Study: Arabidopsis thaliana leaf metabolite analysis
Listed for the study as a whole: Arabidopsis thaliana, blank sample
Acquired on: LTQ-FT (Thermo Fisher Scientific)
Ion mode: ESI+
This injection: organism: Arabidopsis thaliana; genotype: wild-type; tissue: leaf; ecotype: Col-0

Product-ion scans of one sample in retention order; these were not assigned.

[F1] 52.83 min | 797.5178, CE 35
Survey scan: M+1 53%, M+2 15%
519.249 100
520.307 24

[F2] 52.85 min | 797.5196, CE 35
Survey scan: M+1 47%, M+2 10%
519.330 100
520.246 26

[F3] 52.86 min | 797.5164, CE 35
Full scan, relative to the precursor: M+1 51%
519.288 100
520.357 28

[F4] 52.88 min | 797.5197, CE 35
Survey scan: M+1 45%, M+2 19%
519.296 100
520.276 24

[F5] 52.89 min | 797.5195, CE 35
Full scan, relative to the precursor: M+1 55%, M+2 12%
519.308 100
520.299 25

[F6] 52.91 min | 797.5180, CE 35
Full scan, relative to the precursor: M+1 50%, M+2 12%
519.249 100
520.354 24

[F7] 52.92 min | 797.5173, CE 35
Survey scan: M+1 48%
519.263 100
520.273 24

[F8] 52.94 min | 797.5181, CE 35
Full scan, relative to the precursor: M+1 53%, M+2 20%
519.323 100
520.332 23

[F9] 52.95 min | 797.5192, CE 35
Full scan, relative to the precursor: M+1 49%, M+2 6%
519.297 100
520.374 21

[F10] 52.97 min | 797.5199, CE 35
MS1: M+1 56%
519.316 100
520.347 22

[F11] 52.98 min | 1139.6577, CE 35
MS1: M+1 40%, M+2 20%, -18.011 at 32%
1010.542 4
1011.546 3
1079.713 6
1080.851 10
1081.632 100
1082.595 63
1083.645 5
1121.637 41
1122.645 27

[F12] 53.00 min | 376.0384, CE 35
307.987 100
309.099 11

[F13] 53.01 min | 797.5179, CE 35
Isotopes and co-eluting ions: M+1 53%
519.264 100
520.244 25

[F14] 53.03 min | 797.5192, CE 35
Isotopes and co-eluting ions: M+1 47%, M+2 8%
519.251 100
520.295 21

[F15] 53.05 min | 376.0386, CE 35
307.950 100
309.041 12

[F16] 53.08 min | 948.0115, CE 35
533.318 21
592.370 41
593.322 100
594.274 21
671.392 41
681.376 82
722.589 38
723.535 25
739.424 18
750.536 21
885.438 16
886.499 18
900.123 24
901.200 27
927.871 24
929.504 41
930.505 19
931.498 16

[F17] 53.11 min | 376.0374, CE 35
307.919 100
308.936 12

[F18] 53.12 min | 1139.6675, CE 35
1010.534 5
1079.619 7
1081.532 100
1082.603 56
1083.629 9
1121.656 36
1122.661 23

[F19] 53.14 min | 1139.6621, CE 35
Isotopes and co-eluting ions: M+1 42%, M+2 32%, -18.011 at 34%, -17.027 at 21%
1010.601 3
1079.556 8
1080.979 13
1081.611 100
1082.578 65
1121.546 41
1122.595 24

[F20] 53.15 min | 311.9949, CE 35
177.021 13
203.964 28
206.047 9
209.144 11
210.259 8
211.119 10
244.026 23
245.157 17
246.053 100
247.076 48
248.061 39
267.880 25
268.928 20
269.945 55
281.978 58
282.976 35
284.000 96
285.072 9

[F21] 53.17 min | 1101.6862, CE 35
339.289 4
485.196 15
486.268 9
504.259 5
607.290 13
647.177 21
648.338 7
665.328 100
666.332 19
834.397 5
859.220 5
891.370 5
892.319 16
1043.416 31
1044.588 6
1063.710 5
1083.514 39
1084.682 11

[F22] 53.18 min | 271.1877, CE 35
81.095 8
140.065 15
157.156 16
169.086 9
176.937 5
178.152 10
198.855 16
200.167 6
203.972 78
205.919 14
227.144 17
227.963 18
228.968 29
229.993 53
230.974 17
241.937 100
243.124 15
244.087 18

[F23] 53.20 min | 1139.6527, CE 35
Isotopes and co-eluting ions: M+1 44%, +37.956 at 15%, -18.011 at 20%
1010.573 4
1079.648 7
1081.037 19
1081.664 100
1082.625 65
1111.637 3
1121.623 38
1122.645 26

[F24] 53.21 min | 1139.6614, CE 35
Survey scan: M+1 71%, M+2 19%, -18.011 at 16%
1010.482 3
1053.623 3
1079.600 6
1081.498 100
1082.609 57
1083.715 5
1120.807 3
1121.607 37
1122.559 25

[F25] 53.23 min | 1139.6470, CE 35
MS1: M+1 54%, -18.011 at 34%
1010.485 4
1053.409 4
1079.602 5
1081.543 100
1082.591 59
1083.639 3
1121.625 37
1122.555 23

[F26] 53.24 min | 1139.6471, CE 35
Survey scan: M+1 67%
1010.437 4
1053.648 3
1079.673 6
1081.568 100
1082.579 60
1083.621 5
1111.696 3
1121.580 35
1122.625 23

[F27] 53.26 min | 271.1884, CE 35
133.117 13
168.059 8
178.148 8
186.178 12
204.156 37
205.232 11
206.035 41
227.033 13
230.033 54
231.067 21
239.279 16
241.972 100
243.098 12
244.140 7
249.123 7
252.973 25

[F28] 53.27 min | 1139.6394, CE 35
1010.385 4
1079.649 5
1081.581 100
1082.632 59
1083.717 5
1121.592 37
1122.613 24

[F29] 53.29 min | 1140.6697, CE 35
1010.458 3
1053.595 3
1081.583 100
1082.589 58
1083.590 25
1120.940 3
1121.643 37
1122.630 23
1123.598 11

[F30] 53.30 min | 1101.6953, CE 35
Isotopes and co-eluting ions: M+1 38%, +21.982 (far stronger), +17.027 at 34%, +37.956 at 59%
339.162 6
485.270 14
486.236 10
504.205 4
536.374 4
607.260 11
647.219 23
648.392 9
665.239 100
666.263 28
834.425 5
891.602 6
892.301 12
1043.437 38
1044.476 10
1054.155 4
1083.524 31
1084.730 12

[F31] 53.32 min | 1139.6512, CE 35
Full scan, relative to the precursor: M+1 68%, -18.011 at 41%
1010.514 4
1079.689 5
1081.614 100
1082.599 54
1121.568 37
1122.629 22

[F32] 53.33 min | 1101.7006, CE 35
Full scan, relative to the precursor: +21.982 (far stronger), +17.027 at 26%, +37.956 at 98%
339.275 5
485.282 11
486.372 9
504.246 4
607.241 6
632.266 7
647.212 19
648.342 4
665.271 100
666.349 23
834.308 4
859.463 6
891.544 6
892.479 15
1043.370 29
1044.496 4
1083.548 30
1084.698 13

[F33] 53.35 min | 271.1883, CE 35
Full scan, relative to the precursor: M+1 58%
130.126 4
165.206 3
167.872 9
176.124 10
199.252 3
202.062 9
203.996 67
206.214 5
228.966 24
230.061 19
241.908 100
242.932 7
243.887 4
248.161 20
257.163 7

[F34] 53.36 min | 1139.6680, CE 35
1010.514 5
1079.636 6
1081.561 100
1082.591 56
1083.684 8
1121.531 43
1122.609 23
1123.711 4

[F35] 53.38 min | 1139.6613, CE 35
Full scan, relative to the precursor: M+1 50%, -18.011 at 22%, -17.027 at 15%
1010.520 4
1079.686 7
1081.510 100
1082.593 56
1083.719 4
1121.583 39
1122.608 22

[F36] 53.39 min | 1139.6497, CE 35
1010.637 4
1053.561 3
1079.650 7
1080.919 9
1081.619 100
1082.588 66
1121.615 41
1122.577 25

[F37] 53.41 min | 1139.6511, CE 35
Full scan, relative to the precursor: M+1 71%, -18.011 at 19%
1010.535 5
1079.541 7
1080.947 9
1081.610 100
1082.601 59
1083.632 6
1111.680 3
1121.590 39
1122.579 28

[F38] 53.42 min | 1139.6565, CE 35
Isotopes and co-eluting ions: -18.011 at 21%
1010.415 4
1053.670 3
1079.653 7
1081.577 100
1082.620 56
1083.534 3
1121.067 5
1121.682 33
1122.635 23

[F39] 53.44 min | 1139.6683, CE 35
1010.405 3
1079.616 5
1081.508 100
1082.594 60
1083.673 5
1121.578 40
1122.554 22

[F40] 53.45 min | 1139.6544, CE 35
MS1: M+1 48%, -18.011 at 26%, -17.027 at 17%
1010.609 4
1079.551 5
1080.829 8
1081.622 100
1082.576 64
1083.560 5
1121.557 40
1122.601 26

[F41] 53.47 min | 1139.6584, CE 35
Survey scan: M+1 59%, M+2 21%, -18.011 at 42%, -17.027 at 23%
1010.594 4
1079.637 5
1081.583 100
1082.610 50
1111.461 4
1121.594 36
1122.628 23

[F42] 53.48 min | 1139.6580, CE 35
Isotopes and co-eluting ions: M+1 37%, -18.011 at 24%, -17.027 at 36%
1010.625 5
1053.508 4
1079.700 9
1081.046 18
1081.650 100
1082.609 74
1083.579 7
1121.622 50
1122.567 30

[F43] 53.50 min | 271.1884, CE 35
111.113 16
124.052 17
166.185 21
169.050 28
175.902 10
202.070 31
204.076 38
205.969 26
211.113 13
213.046 8
229.255 17
229.991 68
232.206 9
239.946 4
241.969 100
243.888 19
251.756 25
252.911 8

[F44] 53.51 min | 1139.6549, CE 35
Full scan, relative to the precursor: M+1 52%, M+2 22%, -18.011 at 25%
1010.604 4
1079.692 6
1081.571 100
1082.581 58
1083.686 4
1121.523 39
1122.586 24

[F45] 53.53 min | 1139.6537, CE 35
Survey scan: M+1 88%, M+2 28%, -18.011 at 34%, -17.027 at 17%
1010.496 4
1079.803 6
1081.593 100
1082.605 61
1083.616 3
1121.021 4
1121.712 34
1122.641 26

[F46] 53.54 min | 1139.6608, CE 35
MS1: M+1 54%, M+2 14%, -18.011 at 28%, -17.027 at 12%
1010.500 4
1079.522 6
1081.559 100
1082.620 53
1083.627 3
1121.547 34
1122.578 24

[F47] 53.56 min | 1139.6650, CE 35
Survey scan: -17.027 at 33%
1010.569 4
1079.638 5
1080.945 16
1081.594 100
1082.574 59
1083.619 4
1121.543 43
1122.578 29

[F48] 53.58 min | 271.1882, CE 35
165.997 12
168.042 4
204.131 17
205.843 32
213.128 14
224.959 3
226.903 10
229.036 5
229.924 24
230.769 9
241.992 100
243.239 13
243.864 12
246.912 7
253.045 8

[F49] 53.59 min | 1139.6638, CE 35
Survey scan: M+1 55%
1010.608 4
1079.638 6
1081.592 100
1082.564 59
1121.605 37
1122.571 25

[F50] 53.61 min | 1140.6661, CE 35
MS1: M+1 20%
1010.479 4
1080.942 10
1081.667 100
1082.635 67
1083.685 29
1111.662 3
1121.597 41
1122.656 26
1123.650 13

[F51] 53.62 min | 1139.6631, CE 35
1010.591 4
1053.615 4
1079.656 5
1081.555 100
1082.599 61
1121.563 40
1122.569 24

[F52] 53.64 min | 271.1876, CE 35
126.096 16
135.116 10
140.149 13
142.142 19
149.111 23
165.132 10
168.027 14
177.212 9
204.029 43
206.037 100
214.227 13
227.182 10
227.954 9
229.128 35
229.929 88
241.940 93
243.925 26
254.051 22

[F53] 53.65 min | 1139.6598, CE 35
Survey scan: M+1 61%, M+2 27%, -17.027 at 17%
1010.393 5
1011.508 3
1053.527 4
1079.563 6
1080.946 10
1081.621 100
1082.580 66
1083.532 5
1121.567 42
1122.552 29

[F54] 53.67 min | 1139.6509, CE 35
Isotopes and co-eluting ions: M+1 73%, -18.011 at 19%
1010.575 4
1053.459 4
1079.640 8
1080.924 10
1081.620 100
1082.559 60
1083.640 3
1111.638 4
1121.602 36
1122.576 24

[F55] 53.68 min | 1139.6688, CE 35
1010.600 4
1053.549 3
1079.718 4
1080.945 8
1081.645 100
1082.616 59
1083.562 8
1121.063 3
1121.705 34
1122.659 25

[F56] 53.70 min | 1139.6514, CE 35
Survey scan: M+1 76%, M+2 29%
1010.541 4
1079.568 6
1081.597 100
1082.589 63
1083.573 4
1121.658 41
1122.612 24

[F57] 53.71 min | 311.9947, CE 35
177.074 9
204.007 35
206.072 11
209.123 12
210.177 11
211.215 10
244.005 20
245.048 19
246.056 95
247.047 48
248.018 41
267.931 18
268.974 15
269.932 63
282.036 40
283.049 37
284.108 100
285.088 11

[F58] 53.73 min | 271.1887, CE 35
121.052 17
122.157 11
139.966 18
167.146 54
168.131 42
171.152 8
177.955 11
193.128 38
204.086 90
205.975 19
212.904 9
226.905 25
230.747 29
231.890 14
241.943 100
244.030 40
247.978 13
257.213 43

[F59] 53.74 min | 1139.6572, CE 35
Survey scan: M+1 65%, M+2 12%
1010.469 4
1053.559 3
1054.566 3
1079.660 7
1080.945 15
1081.586 100
1082.607 69
1120.873 4
1121.670 42
1122.625 27

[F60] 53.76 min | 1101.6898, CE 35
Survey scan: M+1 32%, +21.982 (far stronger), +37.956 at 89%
339.204 6
485.237 12
486.201 10
504.222 5
607.290 8
632.194 5
647.273 21
648.357 8
665.295 100
666.301 27
891.558 8
892.345 15
1043.380 44
1044.408 7
1054.931 5
1083.071 7
1083.680 27
1084.596 12
